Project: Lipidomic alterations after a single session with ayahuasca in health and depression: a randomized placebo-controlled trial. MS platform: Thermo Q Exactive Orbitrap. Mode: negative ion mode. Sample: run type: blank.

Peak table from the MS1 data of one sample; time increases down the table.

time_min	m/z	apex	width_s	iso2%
0.82	227.1289	1.2e5	10	-
0.82	229.1444	1.1e5	11	-
0.83	327.1430	1.9e5	4	-
0.83	186.1136	1.3e5	7	-
0.83	203.0926	1.2e5	5	-
0.83	172.1061	9.5e4	22	-
0.83	213.0770	9.0e4	16	-
0.83	169.1234	7.5e4	4	-
0.83	214.9687	7.1e4	13	-
0.85	141.0112	4.4e5	6	-
0.85	159.1025	2.0e5	10	-
0.85	211.0976	1.3e5	5	-
0.85	137.0356	1.1e5	4	-
0.85	255.1237	9.0e4	19	-
0.85	113.0245	8.7e4	11	-
0.85	213.1133	7.7e4	114	-
0.85	227.0530	7.6e4	10	-
0.86	291.0077	2.2e5	32	-
0.86	144.0277	2.1e5	27	-
0.86	149.0607	1.5e5	6	-
0.86	282.9712	1.1e5	60	-
0.86	257.1397	8.9e4	18	-
0.86	341.1965	6.9e4	5	-
0.87	140.9727	2.3e5	7	-
0.87	173.1182	1.7e5	12	-
0.87	201.0769	1.5e5	18	-
0.88	358.9455	2.6e5	30	-
0.88	478.9339	2.1e5	30	-
0.88	287.1502	2.1e5	5	-
0.88	185.1295	1.7e5	5	-
0.88	230.0281	1.4e5	10	-
0.88	145.0870	1.4e5	8	-
0.88	613.3318	1.3e5	6	-
0.90	125.9001	1.6e5	10	-
0.90	171.0275	1.6e5	6	-
0.90	345.0155	1.0e5	17	-
0.90	362.9820	8.0e4	6	-
0.91	174.0020	1.6e5	4	-
0.91	241.1445	1.2e5	11	-
0.91	240.9454	1.1e5	90	-
0.91	255.1603	7.7e4	9	-
0.91	357.1920	7.6e4	6	-
0.91	352.9290	7.2e4	7	-
0.92	141.0217	4.3e5	44	-
0.92	141.0114	4.2e5	10	-
0.92	309.1709	3.9e5	4	-
0.92	381.0093	3.5e5	10	-
0.92	378.1535	3.2e5	4	-
0.92	701.4122	2.4e5	4	-
0.92	220.1465	2.3e5	4	-
0.92	141.0626	2.3e5	13	-
0.92	457.1824	2.0e5	4	-
0.92	306.0266	1.9e5	23	-
0.92	373.0105	1.9e5	8	-
0.92	181.0095	1.6e5	27	-
0.92	463.0125	1.6e5	12	-
0.92	469.0292	1.4e5	10	-
0.92	329.2334	1.4e5	5	-
0.92	263.0126	1.2e5	22	-
0.92	127.8973	1.0e5	26	-
0.92	201.1497	9.2e4	3	-
0.92	817.5175	9.0e4	4	-
0.92	283.1916	8.9e4	7	-
0.92	351.1342	8.0e4	4	-
0.92	300.0097	7.9e4	23	-
0.93	269.1314	3.1e5	5	-
0.93	195.1390	3.1e5	5	-
0.93	215.1288	1.9e5	6	-
0.93	187.1340	1.7e5	6	-
0.93	227.1654	1.7e5	7	-
0.93	515.2859	1.5e5	4	-
0.93	356.1712	1.3e5	4	-
0.93	500.9163	1.2e5	10	-
0.93	447.1346	1.2e5	4	-
0.93	449.1501	1.2e5	5	-
0.93	215.1652	1.1e5	5	-
0.93	114.9363	1.1e5	26	-
0.93	329.1522	9.8e4	3	-
0.94	141.0614	2.4e5	19	-
0.94	350.1256	1.2e5	4	-
0.94	122.0329	8.8e4	26	-
0.94	253.1445	8.5e4	13	-
0.94	155.1077	8.4e4	10	-
0.96	217.0298	1.7e5	5	-
0.96	987.6002	1.5e5	6	-
0.96	242.0518	1.1e5	5	-
0.96	241.1809	1.1e5	18	-
0.96	249.1496	9.7e4	8	-
0.96	179.0562	7.8e4	4	-
0.97	233.9784	1.3e5	67	-
0.97	254.9066	1.1e5	20	-
0.97	469.8854	7.6e4	5	-
0.97	236.9924	7.4e4	12	-
0.98	195.0875	2.5e5	4	-
0.98	666.0600	1.5e5	7	-
0.98	332.8840	1.2e5	7	-
0.98	397.9308	1.1e5	31	-
0.98	217.1081	1.1e5	13	-
0.98	398.9273	7.6e4	10	-
0.98	235.9209	7.2e4	29	-
0.99	125.9001	1.5e5	16	-
0.99	407.1710	1.5e5	3	-
0.99	244.0673	1.5e5	7	-
0.99	597.2555	1.4e5	4	-
0.99	376.8913	1.3e5	28	-
0.99	375.2022	9.7e4	10	-
0.99	217.0395	9.3e4	13	-
0.99	303.1449	7.8e4	15	-
1.01	217.0484	4.5e5	6	-
1.01	467.1921	3.1e5	5	-
1.01	219.0454	1.8e5	5	-
1.01	329.1607	1.0e5	39	-
1.01	257.0520	1.0e5	18	-
1.01	168.0302	9.8e4	24	-
1.01	345.1553	9.4e4	16	-
1.01	389.1819	9.0e4	13	-
1.01	149.0094	8.7e4	32	-
1.01	339.2904	8.7e4	52	-
1.01	227.0925	7.1e4	10	-
1.01	179.0713	6.9e4	7	-
1.01	213.0558	6.8e4	5	-
1.02	136.0166	3.6e5	6	-
1.02	433.2083	1.6e5	7	-
1.02	304.9643	1.5e5	42	-
1.02	283.1188	1.4e5	7	-
1.02	343.1399	1.4e5	6	-
1.02	297.0080	1.4e5	32	-
1.02	317.1604	1.3e5	9	-
1.02	361.1871	7.7e4	19	-
1.02	245.1032	7.3e4	7	-
1.03	517.2053	2.9e5	5	-
1.03	459.1430	1.4e5	4	-
1.03	331.1398	1.4e5	10	-
1.03	396.8765	1.2e5	33	-
1.03	667.0617	1.2e5	6	-
1.03	415.2338	9.9e4	13	-
1.03	257.1032	9.1e4	22	-
1.03	417.1378	8.8e4	3	-
1.03	381.0328	8.5e4	35	-
1.03	390.2942	8.1e4	12	-
1.03	163.0613	7.9e4	9	-
1.03	364.9514	7.5e4	7	-
1.03	248.0799	7.5e4	14	-
1.04	414.8871	4.3e5	91	17
1.04	255.9603	2.1e5	22	-
1.04	180.0666	1.7e5	11	-
1.04	194.9399	1.5e5	37	-
1.04	389.0766	1.3e5	30	-
1.04	209.0672	1.0e5	44	-
1.04	183.0048	9.9e4	37	-
1.04	333.1555	9.3e4	18	-
1.04	442.2652	8.9e4	20	-
1.04	259.1552	8.3e4	124	-
1.04	108.8025	7.3e4	3	-
1.06	297.1344	3.4e5	5	-
1.06	514.3244	2.4e5	6	-
1.06	357.1558	1.9e5	6	-
1.06	115.9208	1.9e5	93	-
1.06	333.1110	1.6e5	5	-
1.06	318.0366	1.5e5	31	-
1.06	431.2285	1.0e5	9	-
1.06	449.0979	9.8e4	30	-
1.06	200.1737	9.3e4	16	-
1.06	511.3502	9.0e4	4	-
1.06	357.1920	8.3e4	21	-
1.06	313.1295	8.3e4	12	-
1.06	301.1293	8.2e4	41	-
1.06	425.0534	7.9e4	10	-
1.06	434.9556	7.8e4	4	-
1.06	519.2800	7.6e4	41	-
1.06	227.1077	7.5e4	4	-
1.06	136.9360	7.5e4	16	-
1.06	387.2027	7.1e4	9	-
1.06	229.1080	7.0e4	12	-
1.06	358.8916	6.9e4	10	-
1.06	184.0979	6.8e4	29	-
1.07	141.0114	4.3e5	27	-
1.07	135.0452	2.3e5	14	-
1.07	301.1445	2.3e5	7	-
1.07	418.9672	2.2e5	28	-
1.07	487.3058	2.1e5	4	-
1.07	375.1663	1.3e5	9	-
1.07	334.9929	1.1e5	43	-
1.07	415.1971	1.0e5	4	-
1.07	294.9425	8.9e4	30	-
1.07	142.9098	7.9e4	42	-
1.07	301.1657	7.5e4	20	-
1.08	146.0247	3.4e5	7	-
1.08	463.1980	2.9e5	5	-
1.08	221.0667	2.5e5	3	-
1.08	393.1716	1.7e5	7	-
1.08	237.9496	1.6e5	13	-
1.08	176.9493	1.3e5	10	-
1.08	319.0337	1.3e5	10	-
1.08	361.1659	9.1e4	3	-
1.08	172.9502	7.8e4	11	-
1.08	327.1448	7.4e4	5	-
1.08	343.1763	6.9e4	15	-
1.09	417.1919	1.2e5	10	-
1.09	353.2002	9.8e4	7	-
1.09	225.1132	8.3e4	21	-
1.09	285.1821	8.2e4	10	-
1.09	527.2055	7.6e4	4	-
1.11	300.9122	8.6e4	141	-
1.11	321.1879	8.4e4	4	-
1.12	346.2087	4.1e5	8	-
1.12	319.1906	2.6e5	4	-
1.12	216.0041	2.2e5	98	-
1.12	343.2351	2.2e5	4	-
1.12	256.9580	1.7e5	54	-
1.12	165.0408	1.6e5	5	-
1.12	396.1462	1.3e5	6	-
1.12	356.9761	1.1e5	65	-
1.12	203.0827	9.4e4	7	-
1.12	470.2792	8.6e4	10	-
1.12	327.0005	8.1e4	40	-
1.12	212.9276	8.0e4	7	-
1.12	146.9612	7.9e4	5	-
1.13	271.2281	1.2e5	12	-
1.13	355.1222	1.1e5	4	-
1.13	139.0232	1.1e5	19	-
1.13	462.2572	1.0e5	5	-
1.13	475.8535	7.4e4	32	-
1.14	491.2288	2.2e5	5	-
1.14	875.3843	1.6e5	5	-
1.14	459.2829	1.4e5	4	-
1.14	164.0718	1.2e5	9	-
1.14	405.2494	9.2e4	6	-
1.14	163.0764	8.8e4	10	-
1.14	779.3649	8.3e4	6	-
1.15	316.9242	1.7e5	29	-
1.15	352.9489	1.5e5	33	-
1.15	270.8986	7.5e4	16	-
1.17	150.0018	3.3e5	7	-
1.17	130.0873	1.3e5	11	-
1.18	487.3137	4.1e5	4	-
1.18	490.2885	2.4e5	5	-
1.18	140.9726	2.2e5	19	-
1.18	463.2694	1.6e5	4	-
1.18	456.1433	1.5e5	4	-
1.18	125.9000	1.4e5	7	-
1.18	429.1244	1.1e5	5	-
1.19	321.2201	1.5e5	5	-
1.19	257.1397	8.6e4	50	-
1.19	431.1214	8.6e4	3	-
1.19	401.2181	8.3e4	38	-
1.20	835.3918	3.4e5	6	19
1.20	811.3467	1.1e5	3	-
1.22	278.0007	2.8e5	66	-
1.22	145.0619	1.3e5	12	-
1.22	838.3654	1.1e5	5	-
1.22	516.8094	7.3e4	7	-
1.23	410.1619	1.6e5	7	-
1.23	407.1871	1.6e5	7	-
1.23	179.0713	8.3e4	10	-
1.23	270.9261	6.8e4	5	-
1.24	691.4387	1.4e5	5	-
1.24	436.8583	9.9e4	17	-
1.24	474.9081	9.4e4	33	-
1.24	541.3588	8.2e4	4	-
1.24	117.0558	7.7e4	70	-
1.25	477.2493	3.2e5	5	-
1.25	125.9001	1.3e5	10	-
1.25	1151.5581	1.0e5	5	-
1.27	695.2995	3.8e5	5	35
1.27	659.3223	8.2e4	7	-
1.27	452.8725	7.2e4	47	-
1.27	221.8005	7.0e4	5	-
1.29	168.9994	7.0e4	15	-
1.30	284.9907	7.2e4	24	-
1.31	519.2600	9.9e4	7	-
1.33	146.9605	1.1e5	9	-
1.33	769.4830	7.0e4	4	-
1.35	141.0118	3.5e5	13	-
1.35	631.3925	2.8e5	6	-
1.35	736.1385	1.4e5	5	-
1.35	223.0283	1.2e5	7	-
1.35	172.9658	8.9e4	12	-
1.35	431.2288	6.8e4	14	-
1.36	144.0277	1.5e5	5	-
1.36	240.0591	8.1e4	39	-
1.36	421.2033	7.5e4	14	-
1.36	775.3693	7.1e4	4	-
1.36	494.9081	6.9e4	17	-
1.38	764.3287	1.1e5	5	-
1.38	248.0800	1.0e5	18	-
1.38	223.1341	9.7e4	6	-
1.38	374.9200	8.4e4	22	-
1.38	512.8637	7.1e4	17	-
1.39	761.3550	2.4e5	5	-
1.39	270.9352	1.9e5	15	-
1.39	142.9751	1.6e5	16	-
1.39	352.9381	1.3e5	17	-
1.39	561.1516	1.2e5	4	-
1.40	320.9971	3.0e5	16	-
1.40	430.8610	1.2e5	17	-
1.40	203.0232	7.2e4	14	-
1.40	434.8865	6.9e4	31	-
1.41	330.9018	1.8e5	23	-
1.41	238.9941	1.7e5	14	-
1.41	424.1777	9.6e4	8	-
1.43	141.0116	3.7e5	11	-
1.43	625.1642	2.6e5	5	-
1.43	146.9598	1.3e5	25	-
1.43	125.9001	1.2e5	6	-
1.43	162.9399	1.0e5	11	-
1.43	434.9412	7.7e4	10	-
1.45	533.2761	4.1e5	5	-
1.45	466.2310	8.2e4	4	-
1.45	193.0870	8.2e4	32	-
1.45	715.4497	7.9e4	4	-
1.46	689.1770	3.5e5	4	-
1.46	330.9559	1.6e5	56	-
1.46	692.1515	1.2e5	5	-
1.46	433.1821	9.2e4	4	-
1.47	412.9051	2.1e5	19	-
1.47	460.2013	1.1e5	4	-
1.47	239.0958	7.2e4	30	-
1.49	753.1895	2.1e5	6	-
1.49	144.0278	1.8e5	7	-
1.50	146.9719	1.2e5	27	-
1.50	756.1646	8.5e4	4	-
1.51	1077.5223	1.6e5	4	-
1.51	576.3141	1.5e5	5	-
1.51	125.9002	1.4e5	6	-
1.51	559.3237	1.1e5	5	-
1.52	549.2952	3.5e5	5	32
1.52	395.1899	1.2e5	4	-
1.52	200.1738	9.8e4	46	-
1.52	1053.4789	9.0e4	5	-
1.52	513.3187	7.6e4	5	-
1.54	141.0114	2.9e5	10	-
1.54	817.2024	1.9e5	4	-
1.54	385.9707	1.2e5	47	-
1.55	499.1716	3.3e5	5	-
1.55	385.1787	1.3e5	4	-
1.55	355.1678	1.2e5	4	-
1.55	172.9498	8.0e4	5	-
1.55	214.9686	7.3e4	105	-
1.55	467.1029	7.2e4	3	-
1.56	465.1047	7.5e4	4	-
1.59	141.0627	1.6e5	10	-
1.59	234.1028	1.1e5	3	-
1.59	125.9002	1.0e5	9	-
1.60	156.9515	1.1e5	93	-
1.61	469.2843	3.2e5	56	-
1.61	236.9532	1.1e5	18	-
1.63	141.0111	3.6e5	25	-
1.63	209.0671	9.2e4	6	-
1.65	259.1188	7.1e4	81	-
1.66	689.1765	1.1e5	9	-
1.67	416.8843	7.2e4	5	-
1.67	215.1653	6.9e4	36	-
1.68	136.9361	8.9e4	17	-
1.68	172.9501	8.8e4	13	-
1.70	140.9737	1.5e5	7	-
1.70	516.8097	7.6e4	29	-
1.70	217.1082	7.3e4	53	-
1.70	211.9313	6.9e4	17	-
1.71	319.2127	1.1e5	4	-
1.72	753.1893	1.9e5	7	-
1.73	546.2594	1.6e5	49	-
1.75	373.8977	1.4e5	29	-
1.75	859.5297	1.3e5	4	-
1.75	234.9759	1.3e5	140	-
1.75	433.9553	1.0e5	46	-
1.75	365.8887	9.0e4	36	-
1.76	366.8861	1.6e5	53	-
1.76	412.8740	7.0e4	16	-
1.77	334.8967	1.6e5	20	-
1.77	469.8856	1.1e5	45	-
1.78	248.0799	7.7e4	24	-
1.80	817.2022	2.0e5	9	-
1.80	470.2790	9.4e4	12	-
1.80	442.8668	9.0e4	15	-
1.80	489.2482	8.2e4	19	-
1.81	371.8684	1.8e5	21	-
1.81	256.9196	1.0e5	28	-
1.81	448.8463	7.8e4	16	-
1.82	408.8794	9.1e4	4	-
1.82	270.8986	7.7e4	27	-
1.85	172.9658	8.3e4	13	-
1.86	144.0277	1.5e5	23	-
1.87	355.1405	1.5e5	5	-
1.87	146.9719	1.3e5	10	-
1.87	125.9002	1.1e5	16	-
1.88	561.3072	1.1e5	10	-
1.88	176.9837	9.0e4	16	-
1.88	300.0096	8.3e4	56	-
1.88	147.0132	7.4e4	87	-
1.90	478.9340	2.7e5	7	-
1.90	440.9494	1.9e5	6	-
1.90	881.2139	1.3e5	10	-
1.90	263.0127	1.2e5	6	-
1.90	362.9820	1.1e5	4	-
1.90	500.9703	1.1e5	4	-
1.90	578.8929	7.1e4	10	-
1.91	358.9457	4.3e5	7	-
1.91	469.0290	4.2e5	5	-
1.91	418.9130	4.1e5	7	-
